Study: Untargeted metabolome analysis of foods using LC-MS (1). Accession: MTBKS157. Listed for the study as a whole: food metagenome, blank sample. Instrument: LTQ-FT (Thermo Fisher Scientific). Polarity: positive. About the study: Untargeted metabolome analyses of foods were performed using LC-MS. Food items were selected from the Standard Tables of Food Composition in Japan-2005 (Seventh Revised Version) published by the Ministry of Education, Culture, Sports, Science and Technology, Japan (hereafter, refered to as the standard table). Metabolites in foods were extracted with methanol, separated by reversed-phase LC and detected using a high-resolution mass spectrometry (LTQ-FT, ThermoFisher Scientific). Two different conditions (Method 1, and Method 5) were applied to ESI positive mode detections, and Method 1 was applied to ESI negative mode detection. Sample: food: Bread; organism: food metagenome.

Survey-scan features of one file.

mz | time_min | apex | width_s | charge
1012.229 | 10.85 | 5.4e4 | 18 | -
999.190 | 10.85 | 5.0e4 | 20 | 2
1148.204 | 10.85 | 4.5e4 | 16 | 2
789.198 | 10.85 | 4.3e4 | 17 | -
1499.481 | 10.85 | 3.6e4 | 17 | -
1182.197 | 10.85 | 3.2e4 | 18 | 2
931.201 | 10.88 | 5.1e4 | 17 | 2
941.323 | 10.88 | 4.9e4 | 28 | -
965.196 | 10.88 | 4.6e4 | 18 | 2
1101.171 | 10.88 | 4.1e4 | 20 | 2
1203.153 | 10.88 | 3.7e4 | 17 | 2
1114.211 | 10.88 | 3.2e4 | 23 | -
897.208 | 10.88 | 2.9e4 | 18 | 2
1237.148 | 10.88 | 2.8e4 | 15 | 1
876.253 | 10.88 | 2.8e4 | 25 | -
915.316 | 10.88 | 2.6e4 | 32 | 2
1339.129 | 10.88 | 2.4e4 | 18 | -
912.783 | 10.88 | 2.4e4 | 8 | -
1067.178 | 10.92 | 4.9e4 | 17 | 2
1033.184 | 10.92 | 4.7e4 | 18 | -
1077.299 | 10.92 | 3.6e4 | 26 | -
532.895 | 10.92 | 3.6e4 | 31 | -
1135.166 | 10.92 | 3.3e4 | 17 | 2
1006.858 | 10.92 | 2.9e4 | 11 | -
1405.413 | 10.92 | 2.2e4 | 14 | -
761.232 | 10.95 | 8.4e4 | 16 | 2
613.844 | 10.95 | 5.8e4 | 14 | -
918.162 | 10.95 | 5.5e4 | 14 | 2
870.884 | 10.95 | 4.2e4 | 11 | -
802.896 | 10.95 | 3.7e4 | 14 | -
1179.278 | 10.95 | 3.6e4 | 20 | 2
795.225 | 10.95 | 3.1e4 | 18 | -
1145.286 | 10.95 | 3.1e4 | 23 | -
677.358 | 10.95 | 2.9e4 | 23 | -
1156.622 | 10.95 | 2.6e4 | 20 | 2
1224.109 | 10.95 | 2.6e4 | 19 | -
1348.748 | 10.95 | 2.5e4 | 24 | -
460.385 | 10.95 | 2.3e4 | 23 | -
745.344 | 10.95 | 2.3e4 | 26 | -
574.876 | 10.95 | 2.3e4 | 18 | -
1074.846 | 10.95 | 2.2e4 | 8 | -
690.535 | 10.98 | 7.3e4 | 6 | -
1337.427 | 10.98 | 6.6e4 | 16 | 1
952.157 | 10.98 | 6.0e4 | 16 | -
986.151 | 10.98 | 5.9e4 | 20 | 2
771.354 | 10.98 | 5.7e4 | 25 | -
1088.132 | 10.98 | 5.6e4 | 16 | -
552.434 | 10.98 | 4.6e4 | 20 | -
1156.120 | 10.98 | 4.0e4 | 18 | 1
1190.115 | 10.98 | 3.8e4 | 15 | 2
1169.159 | 10.98 | 3.7e4 | 15 | 2
424.953 | 10.98 | 3.7e4 | 20 | -
884.169 | 10.98 | 3.5e4 | 19 | 2
952.658 | 10.98 | 3.4e4 | 21 | -
938.871 | 10.98 | 3.3e4 | 13 | -
734.906 | 10.98 | 3.2e4 | 14 | -
1288.745 | 10.98 | 2.9e4 | 14 | -
1044.808 | 10.98 | 2.7e4 | 28 | -
813.333 | 10.98 | 2.7e4 | 17 | -
1258.102 | 10.98 | 2.6e4 | 14 | -
1305.136 | 10.98 | 2.5e4 | 20 | -
779.340 | 10.98 | 2.4e4 | 24 | 2
1213.273 | 10.98 | 2.3e4 | 20 | -
1360.083 | 10.98 | 2.3e4 | 13 | -
778.839 | 11.01 | 1.2e5 | 24 | 1
1076.796 | 11.01 | 1.1e5 | 26 | 1
226.950 | 11.01 | 9.8e4 | 37 | -
744.845 | 11.01 | 9.8e4 | 23 | -
582.863 | 11.01 | 9.4e4 | 29 | -
880.820 | 11.01 | 9.3e4 | 26 | 1
982.802 | 11.01 | 9.1e4 | 26 | -
1314.753 | 11.01 | 8.8e4 | 23 | 1
1058.778 | 11.01 | 7.6e4 | 26 | -
1020.145 | 11.01 | 6.5e4 | 18 | -
1009.310 | 11.01 | 6.4e4 | 23 | -
1152.771 | 11.01 | 6.0e4 | 12 | -
761.732 | 11.01 | 5.6e4 | 17 | -
1311.347 | 11.01 | 4.0e4 | 14 | 1
1017.297 | 11.01 | 3.9e4 | 20 | -
690.521 | 11.01 | 3.5e4 | 11 | -
1042.746 | 11.01 | 3.3e4 | 23 | -
1292.094 | 11.01 | 3.3e4 | 15 | -
702.818 | 11.01 | 3.1e4 | 32 | -
1254.752 | 11.01 | 3.1e4 | 21 | -
850.174 | 11.01 | 3.0e4 | 19 | 2
394.593 | 11.01 | 2.7e4 | 17 | -
1247.268 | 11.01 | 2.7e4 | 20 | 2
242.925 | 11.01 | 2.6e4 | 18 | -
711.353 | 11.01 | 2.5e4 | 20 | -
770.796 | 11.01 | 2.5e4 | 32 | -
598.933 | 11.01 | 2.3e4 | 14 | -
820.818 | 11.01 | 2.2e4 | 23 | -
786.826 | 11.03 | 1.1e5 | 31 | -
650.850 | 11.03 | 1.0e5 | 27 | -
922.801 | 11.03 | 9.9e4 | 26 | -
846.826 | 11.03 | 9.7e4 | 28 | -
990.789 | 11.03 | 9.4e4 | 28 | 1
710.851 | 11.03 | 9.1e4 | 23 | -
1144.785 | 11.03 | 8.3e4 | 28 | 1
676.858 | 11.03 | 8.0e4 | 15 | -
948.808 | 11.03 | 7.6e4 | 25 | -
873.335 | 11.03 | 7.6e4 | 26 | -
1054.140 | 11.03 | 7.4e4 | 14 | 2
839.341 | 11.03 | 7.3e4 | 28 | 2
737.360 | 11.03 | 7.2e4 | 24 | 2
703.365 | 11.03 | 7.1e4 | 26 | 2
1016.796 | 11.03 | 7.1e4 | 26 | 1
939.118 | 11.03 | 7.0e4 | 12 | 2
973.112 | 11.03 | 6.7e4 | 12 | -
1212.771 | 11.03 | 6.5e4 | 9 | -
805.347 | 11.03 | 6.2e4 | 23 | 2
1126.764 | 11.03 | 5.9e4 | 24 | -
1243.360 | 11.03 | 5.7e4 | 20 | 1
1084.784 | 11.03 | 5.6e4 | 19 | -
1041.099 | 11.03 | 5.2e4 | 14 | 2
975.317 | 11.03 | 5.0e4 | 26 | 2
1043.304 | 11.03 | 4.8e4 | 24 | 2
1075.093 | 11.03 | 4.6e4 | 15 | 2
1280.759 | 11.03 | 4.6e4 | 18 | -
1194.753 | 11.03 | 4.6e4 | 23 | -
1186.764 | 11.03 | 4.5e4 | 16 | -
1118.778 | 11.03 | 4.4e4 | 20 | -
1382.739 | 11.03 | 4.3e4 | 23 | -
1109.085 | 11.03 | 4.3e4 | 11 | 2
1007.606 | 11.03 | 4.1e4 | 12 | -
608.869 | 11.03 | 3.7e4 | 17 | -
635.378 | 11.03 | 3.7e4 | 18 | -
1143.082 | 11.03 | 3.5e4 | 13 | 2
1088.634 | 11.03 | 3.5e4 | 14 | -
1020.647 | 11.03 | 3.4e4 | 20 | -
666.920 | 11.03 | 3.0e4 | 11 | -
1262.739 | 11.03 | 2.9e4 | 19 | -
1111.291 | 11.03 | 2.9e4 | 26 | 2
847.329 | 11.03 | 2.7e4 | 16 | -
881.319 | 11.03 | 2.7e4 | 13 | 2
1416.736 | 11.03 | 2.5e4 | 17 | -
158.963 | 11.03 | 2.2e4 | 21 | -
914.814 | 11.06 | 9.2e4 | 26 | -
680.207 | 11.06 | 8.8e4 | 14 | 2
812.832 | 11.06 | 8.1e4 | 29 | -
1050.790 | 11.06 | 7.4e4 | 23 | 1
907.329 | 11.06 | 7.0e4 | 26 | -
613.816 | 11.06 | 6.9e4 | 16 | -
905.125 | 11.06 | 6.3e4 | 12 | 2
642.863 | 11.06 | 6.3e4 | 21 | -
669.372 | 11.06 | 5.5e4 | 26 | 2
702.839 | 11.06 | 5.5e4 | 31 | -
1122.127 | 11.06 | 4.7e4 | 16 | 2
424.960 | 11.06 | 4.7e4 | 34 | -
310.913 | 11.06 | 4.5e4 | 32 | -
1177.075 | 11.06 | 3.0e4 | 14 | 2
1313.048 | 11.06 | 2.8e4 | 6 | -
1279.056 | 11.06 | 2.7e4 | 9 | -
568.893 | 11.06 | 2.7e4 | 27 | -
1224.611 | 11.06 | 2.7e4 | 16 | -
858.592 | 11.06 | 2.6e4 | 11 | -
1007.106 | 11.08 | 6.9e4 | 12 | 1
446.888 | 11.08 | 6.6e4 | 23 | -
871.129 | 11.08 | 6.5e4 | 14 | 2
892.086 | 11.08 | 5.2e4 | 11 | -
566.874 | 11.08 | 5.1e4 | 31 | -
837.137 | 11.08 | 4.4e4 | 16 | 2
803.142 | 11.08 | 3.6e4 | 12 | 2
601.384 | 11.08 | 3.1e4 | 19 | 2
460.368 | 11.08 | 3.0e4 | 24 | -
1211.068 | 11.08 | 2.9e4 | 14 | -
1245.064 | 11.08 | 2.5e4 | 11 | -
1051.292 | 11.08 | 2.5e4 | 28 | -
514.875 | 11.11 | 9.0e4 | 31 | -
852.813 | 11.11 | 8.7e4 | 8 | -
784.826 | 11.11 | 7.3e4 | 8 | -
378.900 | 11.11 | 6.9e4 | 27 | -
920.802 | 11.11 | 6.9e4 | 6 | -
552.450 | 11.11 | 5.8e4 | 19 | -
499.905 | 11.11 | 5.0e4 | 27 | 1
424.965 | 11.11 | 5.0e4 | 27 | -
954.795 | 11.11 | 4.9e4 | 8 | -
1381.064 | 11.11 | 4.7e4 | 11 | -
860.799 | 11.11 | 4.2e4 | 6 | -
994.067 | 11.11 | 3.9e4 | 14 | 2
1090.772 | 11.11 | 3.3e4 | 6 | -
1130.042 | 11.11 | 3.2e4 | 11 | -
1096.049 | 11.11 | 3.1e4 | 8 | -
845.052 | 11.11 | 3.0e4 | 8 | -
1028.063 | 11.11 | 2.8e4 | 11 | 2
1002.764 | 11.14 | 1.2e5 | 9 | -
980.781 | 11.14 | 8.8e4 | 8 | -
750.832 | 11.14 | 8.2e4 | 8 | -
614.857 | 11.14 | 8.2e4 | 8 | -
716.838 | 11.14 | 7.9e4 | 6 | -
580.863 | 11.14 | 7.0e4 | 8 | -
818.818 | 11.14 | 6.8e4 | 8 | -
934.775 | 11.14 | 6.7e4 | 5 | -
648.851 | 11.14 | 6.6e4 | 9 | -
988.789 | 11.14 | 6.4e4 | 8 | -
682.844 | 11.14 | 6.2e4 | 8 | -
1022.782 | 11.14 | 6.1e4 | 8 | -
1138.739 | 11.14 | 5.7e4 | 6 | -
1070.752 | 11.14 | 5.6e4 | 9 | -
1056.777 | 11.14 | 5.6e4 | 8 | -
